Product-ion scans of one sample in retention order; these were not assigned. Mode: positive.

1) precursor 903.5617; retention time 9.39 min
133.0854:61 227.2008:780 228.2047:119 903.5574:999

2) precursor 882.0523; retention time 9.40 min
133.0856:73 227.2007:909 228.2038:157 879.6014:167 882.0463:999

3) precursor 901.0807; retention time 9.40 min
133.0852:69 227.2003:999 228.2043:146 901.0748:42

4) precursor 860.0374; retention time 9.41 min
133.0864:76 227.2006:937 228.2035:146 860.0338:999

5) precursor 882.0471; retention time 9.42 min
133.0865:45 227.2006:771 228.2033:122 882.0455:999

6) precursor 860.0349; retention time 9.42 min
133.0862:65 227.2004:947 228.2039:149 860.0330:999

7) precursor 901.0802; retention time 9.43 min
133.0853:62 199.1678:43 227.2004:999 228.2037:167 255.2309:45

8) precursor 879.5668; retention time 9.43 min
133.0856:55 183.1750:44 227.2005:999 228.2042:172 255.2305:47

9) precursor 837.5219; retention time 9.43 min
133.0847:52 184.0730:213 227.2004:908 228.2039:159 652.6035:62 776.5928:115 777.5998:49 833.5677:46 834.5602:60 835.5691:42 835.6697:93 837.5183:999

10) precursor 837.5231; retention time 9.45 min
133.0858:44 184.0732:148 227.2003:819 228.2037:143 255.2319:34 652.6022:40 776.5922:65 835.6663:64 837.5177:999

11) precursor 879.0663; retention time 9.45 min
133.0861:71 199.1682:42 227.2007:999 228.2035:141 255.2318:59 793.9958:50

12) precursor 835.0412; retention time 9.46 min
133.0851:65 184.0729:120 227.2003:999 228.2037:169 652.6027:47 776.5965:55

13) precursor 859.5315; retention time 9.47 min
133.0855:32 199.1700:24 227.2004:589 228.2037:92 255.2307:28 859.5312:999

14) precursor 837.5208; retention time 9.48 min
133.0859:36 183.1738:25 184.0726:89 227.2002:574 228.2041:102 652.6009:32 776.5931:40 835.6691:35 837.5179:999

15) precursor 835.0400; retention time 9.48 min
133.0859:65 184.0733:141 199.1689:44 227.2003:999 228.2040:153 255.2311:53 776.5911:52

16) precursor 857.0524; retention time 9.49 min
133.0866:74 199.1687:45 227.2006:999 228.2036:153 255.2327:57 771.4758:56 771.9791:44

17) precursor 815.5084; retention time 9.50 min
184.0731:999 185.0765:59 227.2006:179 813.6854:40 815.5050:291

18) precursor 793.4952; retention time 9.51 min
133.0863:44 184.0733:34 227.1999:711 228.2034:117 255.2324:30 793.4919:999

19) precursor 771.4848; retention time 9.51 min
133.0867:43 184.0734:79 227.2007:843 228.2034:154 771.4794:999

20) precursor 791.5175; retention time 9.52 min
133.0867:45 183.1739:40 184.0733:143 227.2003:999 228.2034:165 255.2318:42

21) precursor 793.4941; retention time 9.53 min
133.0860:28 183.1732:26 184.0721:25 227.2003:602 228.2042:106 255.2318:26 793.4916:999

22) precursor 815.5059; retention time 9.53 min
184.0730:999 185.0766:61 227.1998:117 813.6848:41 815.5048:264

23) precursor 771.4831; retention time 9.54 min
133.0857:37 184.0720:40 199.1684:28 227.2002:665 228.2040:116 255.2316:30 771.4783:999

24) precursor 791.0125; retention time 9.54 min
133.0860:60 183.1724:49 184.0728:302 199.1691:59 227.1999:999 228.2034:178 255.2302:59

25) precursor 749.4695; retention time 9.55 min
133.0859:27 184.0730:31 227.2003:675 228.2041:146 255.2295:30 749.4658:999

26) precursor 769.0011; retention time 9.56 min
133.0858:52 183.1749:58 199.1681:47 227.2002:999 228.2039:149 255.2312:45

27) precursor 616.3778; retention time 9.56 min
171.1371:19 199.1693:187 200.1725:29 227.1563:19 227.1996:214 228.2057:50 255.2325:26 331.9546:31 351.9570:23 353.9494:23 413.9669:24 415.9715:23 457.9788:20 475.9931:56 477.9988:37 540.0048:215 558.0177:65 616.3789:999

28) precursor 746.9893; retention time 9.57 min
133.0863:42 183.1753:47 184.0738:50 227.2004:999 228.2041:153

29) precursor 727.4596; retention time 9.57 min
133.0870:42 227.2004:759 228.2029:126 727.4520:999

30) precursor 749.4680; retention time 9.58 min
133.0869:29 183.1742:33 184.0746:32 199.1687:28 227.2004:581 228.2040:101 255.2299:33 749.4660:999

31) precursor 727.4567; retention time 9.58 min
89.0610:28 133.0863:28 183.1737:26 227.2006:509 228.2029:117 723.5965:31 724.6014:80 725.6094:28 727.4539:999

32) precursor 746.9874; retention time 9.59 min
133.0852:48 183.1744:62 184.0718:56 199.1695:44 227.2000:999 228.2040:117 255.2317:70

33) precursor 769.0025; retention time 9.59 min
184.0734:120 199.1699:60 227.2003:999 228.2048:210 255.2323:77 283.2606:50 437.2267:42

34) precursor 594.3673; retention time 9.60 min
171.1377:27 199.1683:201 227.2014:186 228.1997:26 255.2324:41 426.3219:28 594.3668:999

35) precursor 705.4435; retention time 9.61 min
133.0841:47 183.1741:49 227.2003:717 228.2034:114 384.3278:82 385.3290:73 705.4384:999

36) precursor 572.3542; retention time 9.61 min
199.1691:120 200.1696:24 227.2010:107 228.1980:10 572.3530:999

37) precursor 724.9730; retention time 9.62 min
133.0868:42 183.1758:52 199.1716:72 227.2004:999 228.2031:182 255.2325:61

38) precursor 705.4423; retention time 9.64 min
133.0845:38 199.1688:24 227.2001:478 228.2021:61 703.6321:68 705.4399:999

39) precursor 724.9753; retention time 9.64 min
133.0869:41 171.1389:79 183.1736:80 199.1687:46 227.2003:999 228.2054:81 255.2308:97 283.2598:61 437.2339:48 722.7793:41

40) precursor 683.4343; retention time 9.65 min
100.1125:39 133.0872:33 183.1701:26 227.2003:563 228.2033:81 255.2304:46 364.3561:75 365.3653:30 381.3861:281 382.3874:75 383.3913:25 645.6292:235 646.6373:96 647.6322:33 663.6374:25 683.4278:999

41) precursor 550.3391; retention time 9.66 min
199.1716:141 227.2008:159 255.2322:44 550.3386:999

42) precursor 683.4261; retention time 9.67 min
199.1635:34 227.1998:440 228.2063:61 255.2308:39 283.2580:24 364.3543:41 381.3827:153 382.3890:71 645.6335:79 646.6268:43 647.6403:25 663.6357:30 680.4271:21 683.4251:999

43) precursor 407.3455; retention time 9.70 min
86.0984:42 125.0001:158 184.0728:999 185.0753:48 264.2686:556 265.2718:169

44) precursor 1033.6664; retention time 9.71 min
199.1735:48 206.0579:67 227.2040:46 255.2343:104 284.0056:32 305.9772:34 389.9165:43 405.9037:112 776.5862:33 835.6630:58 836.6700:55 1033.6653:999

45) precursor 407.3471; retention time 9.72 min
124.9995:111 184.0725:999 185.0790:63 264.2685:543 265.2703:127

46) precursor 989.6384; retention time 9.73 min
89.0615:10 199.1691:70 200.1737:21 227.2015:75 228.2053:20 255.2340:25 985.6794:17 986.6786:17 989.6371:999

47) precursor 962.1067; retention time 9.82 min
133.0853:72 177.1113:49 183.1769:19 199.1697:24 227.2010:463 228.2041:49 255.2308:376 256.2331:64 283.2636:20 305.9801:29 569.3173:23 896.0547:19 959.1157:36 959.6027:53 960.0775:25 960.1313:26 960.5811:35 962.1016:999

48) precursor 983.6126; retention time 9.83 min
89.0583:25 133.0848:72 177.1124:39 184.0734:104 199.1691:52 227.2003:363 228.2063:64 255.2310:353 256.2341:90 283.2620:30 481.2649:20 569.3279:27 835.6676:22 895.5620:66 896.0608:99 896.5589:42 897.0628:32 917.5767:30 918.0706:34 981.1211:56 981.6313:60 983.6131:999

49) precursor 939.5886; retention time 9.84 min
89.0607:18 133.0863:57 177.1105:30 184.0717:18 199.1704:30 227.1995:429 228.2039:58 255.2317:417 256.2357:74 283.2631:20 305.9812:183 306.9817:60 525.2859:19 852.0353:20 935.5922:24 936.5989:47 937.1053:19 937.5829:44 938.0782:18 939.5870:999

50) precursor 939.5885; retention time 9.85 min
89.0597:18 133.0867:67 177.1114:37 199.1710:27 227.2006:442 228.2035:55 255.2320:432 256.2346:74 283.2613:22 305.9810:193 306.9813:62 851.5227:22 852.0336:24 873.5450:18 935.5839:27 936.5982:64 937.0953:23 937.6033:44 938.0846:21 939.5852:999

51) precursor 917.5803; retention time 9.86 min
89.0611:32 133.0869:65 184.0734:197 227.2000:407 228.2050:77 255.2313:445 256.2361:80 283.2650:28 283.9983:66 569.3129:21 630.6227:23 906.5802:18 915.0873:26 915.5637:22 917.5720:999

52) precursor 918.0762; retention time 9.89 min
89.0604:19 133.0855:49 177.1158:14 184.0737:114 199.1680:19 227.2012:335 228.2034:50 255.2316:332 256.2356:61 283.2617:36 284.0019:35 284.9958:19 830.5133:14 915.5900:37 916.5560:18 918.0750:999

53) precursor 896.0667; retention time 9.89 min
89.0607:21 133.0865:58 177.1124:21 184.0716:42 199.1676:34 227.2005:383 228.2029:40 255.2312:404 256.2356:55 283.2653:19 835.6695:20 893.5712:26 894.1048:21 894.5388:17 896.0614:999

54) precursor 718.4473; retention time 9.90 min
184.0743:57 199.1717:60 227.2002:400 255.2295:55 663.7463:57 718.4481:999

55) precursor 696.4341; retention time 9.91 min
227.2005:391 228.2077:59 255.2316:19 696.4351:999

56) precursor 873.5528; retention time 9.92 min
89.0608:21 133.0844:40 177.1126:17 184.0741:43 199.1692:21 227.2005:409 228.2044:60 255.2327:393 256.2358:72 283.2634:29 873.5478:999

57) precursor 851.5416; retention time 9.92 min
133.0856:75 171.1367:35 183.1716:29 184.0740:93 199.1705:25 227.2003:456 228.2054:81 255.2319:466 256.2357:112 849.6681:19 851.5327:999

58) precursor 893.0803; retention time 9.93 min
89.0596:55 133.0855:138 177.1142:64 184.0726:174 199.1685:57 227.2005:999 228.2046:160 255.2313:959 256.2336:276 257.2361:45 283.2611:137 481.2641:49 525.2874:59 807.5055:222 808.0106:200 808.5182:57 809.0173:45 835.6644:47

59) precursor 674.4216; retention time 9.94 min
227.2003:300 228.2038:46 674.4216:999

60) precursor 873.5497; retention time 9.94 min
89.0606:16 133.0857:41 177.1118:14 184.0724:37 199.1702:19 227.1999:257 228.2026:37 255.2317:257 256.2345:51 283.2652:33 481.2568:14 525.2907:11 785.9875:13 871.0539:12 871.5696:12 873.5474:999

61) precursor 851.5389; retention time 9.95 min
89.0606:22 133.0861:45 177.1133:19 184.0736:77 199.1706:13 211.2065:16 227.2004:301 228.2046:57 255.2319:300 256.2336:52 283.2632:18 481.2627:16 525.2856:12 790.6023:15 849.5093:14 849.6848:17 851.5338:999

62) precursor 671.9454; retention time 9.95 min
199.1738:85 227.1995:999 228.2025:152 255.2340:121

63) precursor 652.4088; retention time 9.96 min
227.2007:264 228.2034:42 337.1055:19 652.4080:999

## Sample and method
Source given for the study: food metagenome
Instrument: maXis
Method: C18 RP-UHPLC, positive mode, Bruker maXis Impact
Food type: Beef_sliced_prepackaged_or_deli_luncheon_meat
Extract: ethanol
Setting: food
Material: roast beef
Study: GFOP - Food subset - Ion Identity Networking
